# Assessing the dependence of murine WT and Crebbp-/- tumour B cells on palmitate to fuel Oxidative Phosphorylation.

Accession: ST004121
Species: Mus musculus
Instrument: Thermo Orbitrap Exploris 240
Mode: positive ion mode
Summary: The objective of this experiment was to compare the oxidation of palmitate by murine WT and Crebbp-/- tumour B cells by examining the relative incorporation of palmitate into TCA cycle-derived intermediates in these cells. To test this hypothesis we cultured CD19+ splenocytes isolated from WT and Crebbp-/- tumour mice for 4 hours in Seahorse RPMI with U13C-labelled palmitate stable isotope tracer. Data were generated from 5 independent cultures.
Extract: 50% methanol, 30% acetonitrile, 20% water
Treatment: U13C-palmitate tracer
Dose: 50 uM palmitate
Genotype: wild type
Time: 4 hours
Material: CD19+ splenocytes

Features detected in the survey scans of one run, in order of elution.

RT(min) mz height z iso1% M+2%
5.39 194.118 1.0e6 - - -
5.39 212.089 3.2e5 - - -
5.39 124.087 2.0e5 - - -
5.39 455.181 7.7e4 - - -
5.42 85.076 8.2e5 - - -
5.42 103.087 7.4e5 - - -
5.42 98.071 6.0e5 - - -
5.42 101.071 1.4e5 - - -
5.42 87.055 6.2e4 - - -
5.42 110.071 6.1e4 - - -
5.42 256.059 6.0e4 - - -
5.44 315.159 7.7e5 - - -
5.44 244.093 1.4e5 - - -
5.44 112.051 6.2e4 - - -
5.47 186.124 5.0e5 - - -
5.49 425.179 1.8e5 - - -
5.50 95.061 1.0e6 - - -
5.50 212.089 3.0e5 - - -
5.52 190.107 4.6e5 - - -
5.53 80.131 8.6e5 - - -
5.53 212.109 6.9e4 - - -
5.55 424.187 3.1e5 - - -
5.57 105.074 2.5e5 - - -
5.58 212.054 5.7e4 - - -
5.60 329.280 5.9e4 - - -
5.60 104.068 5.4e4 - - -
5.61 127.050 2.0e5 - - -
5.63 212.103 4.3e5 - - -
5.63 212.105 1.6e5 - - -
5.63 445.667 6.5e4 - - -
5.64 340.123 7.7e4 - - -
5.67 147.092 6.5e5 - - -
5.67 425.188 5.8e4 - - -
5.67 229.180 5.0e4 - - -
5.67 579.278 4.8e4 - - -
5.69 186.124 5.5e5 - - -
5.69 72.081 3.3e5 - - -
5.69 316.162 1.0e5 - - -
5.69 224.113 8.0e4 - - -
5.69 405.173 6.9e4 - - -
5.69 461.139 6.5e4 - - -
5.69 167.076 5.6e4 - - -
5.69 317.154 5.5e4 - - -
5.69 271.227 5.4e4 - - -
5.69 224.092 5.3e4 - - -
5.69 212.066 4.8e4 - - -
5.70 126.133 2.1e5 - - -
5.70 198.124 9.1e4 - - -
5.70 336.613 6.9e4 - - -
5.70 500.297 5.6e4 - - -
5.72 212.088 5.8e5 - - -
5.72 212.080 7.4e4 - - -
5.72 172.110 7.0e4 - - -
5.72 226.993 6.1e4 - - -
5.72 146.980 5.9e4 - - -
5.72 188.054 5.1e4 - - -
5.74 126.133 3.3e5 - - -
5.74 338.228 1.2e5 - - -
5.74 126.157 7.8e4 - - -
5.74 277.199 6.8e4 - - -
5.74 536.141 5.9e4 2 76 -
5.74 243.134 5.3e4 - - -
5.74 759.223 5.0e4 - - -
5.74 512.416 4.8e4 - - -
5.75 215.094 3.4e5 - - -
5.75 416.028 1.3e5 - - -
5.75 365.252 1.1e5 - - -
5.75 336.148 9.2e4 - - -
5.75 421.201 8.5e4 - - -
5.75 290.072 6.5e4 - - -
5.75 396.169 6.1e4 - - -
5.75 519.176 5.3e4 - - -
5.75 175.133 5.2e4 - - -
5.77 212.102 6.3e5 - - -
5.77 166.072 5.1e5 - - -
5.77 126.140 4.3e5 - - -
5.77 236.073 1.7e5 - - -
5.77 627.116 1.3e5 1 44 -
5.77 212.138 1.1e5 - - -
5.77 154.086 8.2e4 - - -
5.77 439.211 7.8e4 - - -
5.77 80.133 7.6e4 - - -
5.77 196.097 7.2e4 - - -
5.77 264.159 6.4e4 - - -
5.77 410.185 6.1e4 - - -
5.77 281.150 5.9e4 - - -
5.78 508.347 7.9e5 1 29 4
5.78 212.089 6.1e5 - - -
5.78 235.080 3.1e5 - - -
5.78 127.134 1.9e5 - - -
5.78 204.114 1.0e5 - - -
5.78 438.179 8.9e4 - - -
5.78 330.239 7.7e4 - - -
5.78 339.220 6.4e4 - - -
5.78 168.113 5.5e4 - - -
5.78 340.619 5.2e4 - - -
5.78 513.326 4.8e4 - - -
5.80 214.099 6.1e5 - - -
5.80 364.268 3.3e5 1 21 -
5.80 280.121 2.7e5 1 19 -
